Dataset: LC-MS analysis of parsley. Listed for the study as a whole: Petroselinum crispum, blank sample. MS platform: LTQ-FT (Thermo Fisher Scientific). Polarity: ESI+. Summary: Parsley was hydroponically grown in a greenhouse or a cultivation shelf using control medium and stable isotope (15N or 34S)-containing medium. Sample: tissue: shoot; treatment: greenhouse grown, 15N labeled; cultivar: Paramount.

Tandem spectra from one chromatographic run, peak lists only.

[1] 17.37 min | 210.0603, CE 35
174.8565 5
192.8389 100

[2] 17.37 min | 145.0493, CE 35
98.9351 27
127.0279 100

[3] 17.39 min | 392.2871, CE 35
149.0241 100
149.8942 55
167.1297 13
167.8342 18
271.1531 8
279.1371 9
280.0721 32
294.0702 6
317.1837 3
333.3184 4
351.1543 5
361.2515 5
374.0545 16
389.2914 4

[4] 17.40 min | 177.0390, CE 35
94.9530 5
128.9359 7
140.8892 100
158.8543 12

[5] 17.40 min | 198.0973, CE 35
68.9842 42
70.9650 12
71.9565 15
78.9643 26
80.9738 60
82.9957 100
85.9959 19
93.0191 33
94.9664 45
96.9437 94
99.9895 26
107.0218 62
111.0423 27
114.0577 26
120.9705 54
125.0709 20
128.0464 25
135.1258 13
138.9801 11
162.9171 18
180.0223 69
181.0598 10

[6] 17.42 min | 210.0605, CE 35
174.8843 6
192.9934 100

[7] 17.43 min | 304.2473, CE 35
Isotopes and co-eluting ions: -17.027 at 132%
113.9184 9
142.0768 4
149.0540 4
177.1796 9
192.9926 4
206.1136 5
212.1656 3
214.0268 18
215.8297 21
217.8728 4
223.1393 4
235.1603 10
240.9254 9
243.1878 5
245.0227 6
255.9476 9
257.9729 19
258.9591 14
262.8516 28
276.1221 10
286.0652 71
286.9503 100

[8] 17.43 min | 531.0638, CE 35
277.0296 31
288.9106 4
306.8241 26
308.8761 7
336.7943 13
351.1184 8
368.9139 12
396.9879 100
413.0458 3
513.0928 4

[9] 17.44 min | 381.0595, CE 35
121.0661 3
131.0266 13
180.9975 4
200.9645 60
219.0276 69
225.8224 3
247.0915 6
258.1721 4
265.1214 10
275.1603 4
289.3233 5
290.9379 41
316.9753 4
319.0560 100
321.1646 4
335.0407 8
344.9009 16
362.9399 94

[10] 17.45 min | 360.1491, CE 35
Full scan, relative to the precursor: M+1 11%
127.0499 3
163.1643 4
272.1669 4
288.9313 10
298.3401 4
306.3585 4
307.0825 11
313.3505 4
324.7822 100
342.7676 76

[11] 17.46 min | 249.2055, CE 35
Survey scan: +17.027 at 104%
87.0539 8
100.9539 7
115.0311 27
116.9721 11
123.0611 3
151.1273 9
172.9986 100
175.1074 8
193.1435 5
203.0292 10
207.0373 4
220.8893 5
231.2048 44

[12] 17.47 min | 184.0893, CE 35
105.9311 4
112.0058 7
129.8962 6
139.9435 5
142.0013 10
142.8984 21
148.0038 41
155.8472 7
165.8804 100
174.9704 4

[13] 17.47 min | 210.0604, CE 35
174.8811 5
192.9391 100

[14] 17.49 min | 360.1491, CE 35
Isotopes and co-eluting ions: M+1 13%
163.0345 3
180.0303 9
278.9312 4
288.7443 18
297.2374 5
306.7592 8
313.3840 6
324.7362 100
340.3074 4
341.3627 50
342.6613 85
343.3574 4

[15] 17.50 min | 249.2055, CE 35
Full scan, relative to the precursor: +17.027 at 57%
87.0244 9
116.9172 12
118.9344 5
150.8682 7
172.9924 100
175.0138 5
190.9753 3
203.0139 10
213.0599 3
231.0645 49

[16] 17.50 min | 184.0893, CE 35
129.9196 6
138.0509 3
141.9709 9
142.8980 18
147.9679 46
166.0289 100

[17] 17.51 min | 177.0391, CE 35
94.9859 6
128.8917 7
140.9080 100
158.8844 10

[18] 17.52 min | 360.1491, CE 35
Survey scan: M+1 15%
126.9027 3
163.0710 3
179.9906 3
198.0593 5
276.3474 5
288.9626 12
306.9568 11
323.0076 3
324.1640 13
324.8810 91
340.7838 6
342.1844 7
342.8463 100

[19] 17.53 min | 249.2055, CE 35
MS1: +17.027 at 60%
87.0315 7
100.9892 4
116.9763 14
123.0752 3
150.9814 8
161.0449 3
173.1172 100
174.9416 14
202.8396 11
205.0637 3
206.9959 5
231.0890 56

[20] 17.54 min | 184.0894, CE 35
104.9848 4
106.0413 5
129.9892 7
137.9813 5
142.0275 4
142.8957 14
146.9569 3
148.0731 36
156.0151 8
165.8963 100

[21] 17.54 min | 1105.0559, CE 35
1087.0159 100

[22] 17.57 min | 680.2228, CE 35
255.0042 57
281.1518 30
299.2108 26
306.9310 51
309.2193 81
322.1397 15
340.7519 14
351.3729 14
364.7194 100
367.2621 14
370.8464 29
407.0081 14
470.7170 23
472.6690 17
497.0467 12
528.2873 23
566.6852 14
582.3156 14
644.1146 25
645.0874 19
662.4256 92
663.0350 36

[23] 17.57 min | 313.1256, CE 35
130.9258 6
147.0470 8
165.0071 13
181.1282 6
182.9351 100
237.0236 5
266.8911 5
269.0551 5
271.3226 10
271.9989 27
285.0981 3
295.1996 25

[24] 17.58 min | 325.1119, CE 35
212.0235 3
268.1280 100
269.1681 22

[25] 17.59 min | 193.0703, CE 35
128.8865 10
139.0378 4
147.0084 100
149.0495 4
150.9927 4
156.9140 57
163.0023 5
164.8365 21
175.0114 56

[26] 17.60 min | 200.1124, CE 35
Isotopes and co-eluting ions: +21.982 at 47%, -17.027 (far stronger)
83.0158 4
84.0184 8
87.9508 4
98.0538 7
102.1106 4
112.0328 4
114.9976 7
120.9943 3
153.9570 7
157.1773 5
158.9666 6
163.8920 16
170.1322 6
171.9894 5
181.8943 75
183.0140 100
191.0189 3

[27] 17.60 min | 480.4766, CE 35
227.2096 11
243.2006 26
247.2974 11
248.9270 21
261.0734 20
303.0540 23
304.0375 32
317.2145 29
318.8961 11
354.1432 23
358.0106 11
399.7667 14
409.1008 18
417.7402 21
435.1040 11
436.1566 14
444.2579 23
459.7998 13
461.7208 36
462.3919 18
463.1083 100
464.4861 21

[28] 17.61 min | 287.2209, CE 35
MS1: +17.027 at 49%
124.8958 100
160.9819 3
199.1500 4
203.0703 9
225.0190 7
241.1095 12
258.9548 4
269.1546 12

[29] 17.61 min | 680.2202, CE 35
213.2185 9
217.2015 14
254.9224 18
281.0413 11
299.1457 22
305.3783 10
306.7827 30
309.2948 25
323.1570 21
336.9224 16
356.3945 10
364.7082 100
407.0560 22
470.7301 22
472.5744 10
477.6978 11
512.0251 10
591.2751 11
621.0085 10
644.8215 10
662.0058 67
662.7302 50

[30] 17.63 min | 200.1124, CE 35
83.0359 7
83.9067 6
96.9371 9
98.0320 7
105.0369 4
108.0693 6
127.9012 3
140.1163 5
145.0556 5
148.9709 3
154.0706 8
155.9917 6
158.0311 4
158.9297 23
164.1789 5
164.9839 4
171.0501 6
172.1013 3
181.9230 100
183.0099 99
183.8596 4

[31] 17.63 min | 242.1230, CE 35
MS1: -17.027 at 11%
123.1197 3
129.0655 3
133.1359 3
144.9541 3
152.0398 4
152.9964 6
171.0442 7
179.8499 4
181.2227 4
182.9248 89
184.0914 4
188.9807 7
196.0947 29
197.0985 19
198.1773 7
199.7742 6
200.9879 15
205.1978 6
207.0943 3
224.0227 100
224.9623 57
226.0630 3

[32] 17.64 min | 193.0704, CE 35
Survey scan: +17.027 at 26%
128.9174 5
146.8444 100
156.8735 41
164.9708 14
174.9056 45

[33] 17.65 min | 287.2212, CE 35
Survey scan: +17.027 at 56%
124.9992 100
144.9047 3
171.0546 4
203.1382 14
223.1221 4
225.0309 6
241.1558 7
251.2700 4
269.3116 21
270.1823 3

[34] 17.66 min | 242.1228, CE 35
83.9486 7
99.8801 4
127.9322 4
144.1323 10
145.0534 10
152.8756 4
153.8350 11
172.0895 12
177.0177 15
183.0783 70
189.0400 9
196.0569 15
196.9602 18
198.9617 4
200.9963 14
206.1616 9
206.9153 6
212.0906 5
214.0067 9
223.8834 100
224.9155 82
232.8655 7

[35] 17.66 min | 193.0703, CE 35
128.9906 6
146.8612 100
149.1001 3
150.9584 4
156.8545 50
164.8485 13
174.8776 47

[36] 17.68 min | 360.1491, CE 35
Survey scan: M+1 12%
145.9570 4
171.1647 7
180.0513 6
226.9333 6
231.0713 13
271.2239 16
277.0836 7
277.9370 8
289.7963 11
299.1606 5
301.0523 12
305.7429 3
314.7845 9
317.0856 12
318.3340 9
319.1285 5
324.7465 41
325.9660 55
329.2001 6
341.0252 6
342.8012 100
343.9399 44

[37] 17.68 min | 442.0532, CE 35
156.8387 12
162.1964 6
165.0994 7
190.9836 14
229.1533 28
235.2457 11
307.2094 11
308.1021 24
315.3375 9
319.9465 7
337.2162 8
355.2380 6
382.3477 10
398.0038 14
405.2500 9
408.7282 9
409.3659 12
419.5074 14
422.0744 8
423.2260 81
424.0731 100
425.1810 15

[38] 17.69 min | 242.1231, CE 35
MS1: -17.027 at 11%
85.1019 9
128.1499 3
129.0681 6
135.0579 5
154.1545 8
157.0610 4
168.1069 4
169.1001 4
171.1452 4
172.2009 14
177.0252 13
181.2180 4
183.0194 100
188.8351 12
196.0908 25
196.9917 23
198.0533 3
200.9106 11
206.8420 14
214.1306 6
224.0691 95
224.9506 62

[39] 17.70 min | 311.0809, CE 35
145.0238 3
162.9511 24
180.9412 100
235.1172 16
293.1971 11

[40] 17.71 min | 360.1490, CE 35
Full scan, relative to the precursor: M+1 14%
127.1359 7
128.1335 4
144.8875 7
199.1259 22
220.1152 4
227.0467 8
269.1068 6
270.9973 10
280.1699 5
289.6920 8
294.1571 7
295.1729 7
299.2531 5
300.9992 28
315.0082 12
316.1132 5
317.2395 14
323.8574 7
325.0006 53
325.9057 65
342.8987 100
343.9961 41

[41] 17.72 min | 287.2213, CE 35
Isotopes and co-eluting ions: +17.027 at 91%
124.9194 100
175.0868 5
176.9121 5
203.0185 18
224.9447 12
227.1275 5
241.0489 11
244.9385 4
251.1993 3
258.7194 6
269.3054 23
278.2198 4

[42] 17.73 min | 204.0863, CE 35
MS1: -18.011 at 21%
59.9614 77
83.9396 5
84.9063 18
95.8968 16
96.8903 6
98.9404 4
113.9758 62
125.9988 43
127.0207 11
138.0338 24
143.0204 3
143.9648 34
145.0878 64
147.1164 3
149.9653 6
156.0028 32
162.0264 13
162.9777 18
167.9652 100
180.9641 4
186.0383 78
187.0632 32

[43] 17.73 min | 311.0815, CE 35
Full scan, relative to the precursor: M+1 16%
162.8867 26
180.9542 100
235.0351 15
292.9929 13

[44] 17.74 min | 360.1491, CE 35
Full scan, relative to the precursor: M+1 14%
181.0292 6
199.0315 17
258.8150 7
266.3107 8
270.8439 15
273.1724 11
280.8807 12
289.0560 16
300.9930 12
307.3133 6
312.8619 10
314.9958 23
316.2403 15
317.1475 21
325.8733 100
329.1148 7
332.8916 10
334.3292 6
342.2339 32
342.9810 71
343.9151 66
352.3271 5

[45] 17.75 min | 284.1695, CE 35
95.0693 4
97.1261 5
104.9700 17
107.0960 3
108.8725 6
135.0967 6
139.1608 3
153.0460 3
195.1264 3
213.0786 4
223.0890 4
223.9410 10
230.9509 25
238.1568 5
239.1287 19
242.2773 11
247.8987 34
248.7837 100
266.0961 35
266.7801 8
270.0923 90

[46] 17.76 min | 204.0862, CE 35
59.9315 77
82.9718 3
83.9012 11
84.9238 15
95.9166 25
96.9602 6
98.9070 4
109.9897 6
113.9980 54
125.9333 56
126.9283 13
138.0064 23
143.9451 22
144.9990 72
150.0352 8
156.0978 28
158.0114 3
162.0054 11
163.0228 17
167.9480 100
186.0027 77
187.0857 28

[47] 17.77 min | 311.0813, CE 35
162.9035 25
180.9450 100
235.0990 16
293.0109 13

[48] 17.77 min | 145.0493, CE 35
98.9442 27
126.9393 100

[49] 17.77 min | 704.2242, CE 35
219.0657 44
287.0544 18
329.3301 14
331.2710 6
334.8508 13
347.2097 39
351.2516 3
364.8181 100
371.0662 5
375.3640 7
397.1174 5
503.1513 12
521.0848 53
551.9847 4
569.3541 9
651.2737 5
666.7933 5
668.5783 9
686.5268 9

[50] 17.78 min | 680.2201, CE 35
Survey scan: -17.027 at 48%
211.2041 29
233.0145 62
255.1773 42
281.1827 30
313.1425 22
349.1443 25
358.9691 33
364.6769 85
365.2796 19
370.8676 50
396.4431 26
434.1076 21
472.3132 39
487.0519 29
496.6743 26
503.0863 19
560.0402 33
582.0987 51
620.6203 40
645.0135 56
661.5487 33
662.6135 100

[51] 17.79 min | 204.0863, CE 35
59.9034 95
82.9539 7
85.0238 17
95.8656 19
113.9991 65
125.9816 58
127.0227 7
138.0180 23
143.9509 35
144.9942 70
147.1916 4
150.0745 7
156.0602 36
157.9996 8
162.9361 16
167.9775 100
181.0455 7
186.0783 77
187.0714 19

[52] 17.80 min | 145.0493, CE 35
99.0264 25
126.9423 100

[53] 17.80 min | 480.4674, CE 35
168.2100 10
212.2645 14
221.2221 21
229.2022 18
240.0955 12
283.1585 45
297.9963 9
302.8456 10
304.1825 29
306.2996 27
321.7321 16
345.7149 14
350.2124 45
360.3987 12
376.0973 12
381.9984 37
388.1030 13
420.1131 17
449.3748 20
453.7632 9
462.3158 100
463.2073 20

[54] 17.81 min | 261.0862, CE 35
130.9039 100
215.0955 8
225.0853 3
243.0527 21

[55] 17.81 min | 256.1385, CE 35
121.9288 5
123.9391 41
129.9754 30
131.1339 15
151.0191 6
158.0990 6
165.0489 7
165.8701 6
177.2073 6
181.9717 15
191.2172 9
197.0839 3
208.1542 7
211.1308 11
212.0398 26
215.1668 17
220.1585 7
221.0445 12
227.8275 7
238.1556 78
238.9559 100
247.1350 18

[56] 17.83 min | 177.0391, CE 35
95.0274 5
129.0315 6
140.8832 100
158.9394 8

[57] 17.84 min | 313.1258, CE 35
131.0280 8
147.0391 6
165.0902 14
180.9550 4
182.9276 100
237.1339 5
266.8459 8
269.1049 4
271.0007 4
272.0421 33
276.9980 4
285.2862 4
295.0549 21

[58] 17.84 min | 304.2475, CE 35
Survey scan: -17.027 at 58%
141.1493 6
171.1417 3
172.0912 4
183.8156 4
199.1432 8
201.2267 5
208.2676 5
211.9741 5
215.8509 26
223.0409 14
230.9056 5
241.0637 3
244.9375 9
256.1905 4
258.0605 21
258.8904 19
259.9731 5
263.0765 29
269.8764 3
276.3407 11
286.2233 100
286.9778 66

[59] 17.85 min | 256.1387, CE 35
84.9865 12
114.9616 9
124.0742 36
130.0416 47
131.1429 17
136.1138 9
160.9921 8
165.1835 7
171.0857 15
176.9793 9
197.2196 7
199.2347 8
209.9272 29
212.1589 22
219.0501 6
221.1563 26
228.2363 9
233.2140 20
238.1092 100
239.0359 100
242.1775 6
246.7219 12

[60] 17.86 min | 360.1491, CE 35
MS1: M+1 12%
127.0204 4
162.9572 12
176.9850 3
179.9612 6
198.0377 7
258.9284 4
275.9704 4
276.7618 5
287.9614 6
289.0768 15
297.7624 4
306.2118 9
306.9235 3
315.2729 6
316.3779 3
324.1310 16
324.8365 100
341.3499 81
342.2994 20
342.9607 64
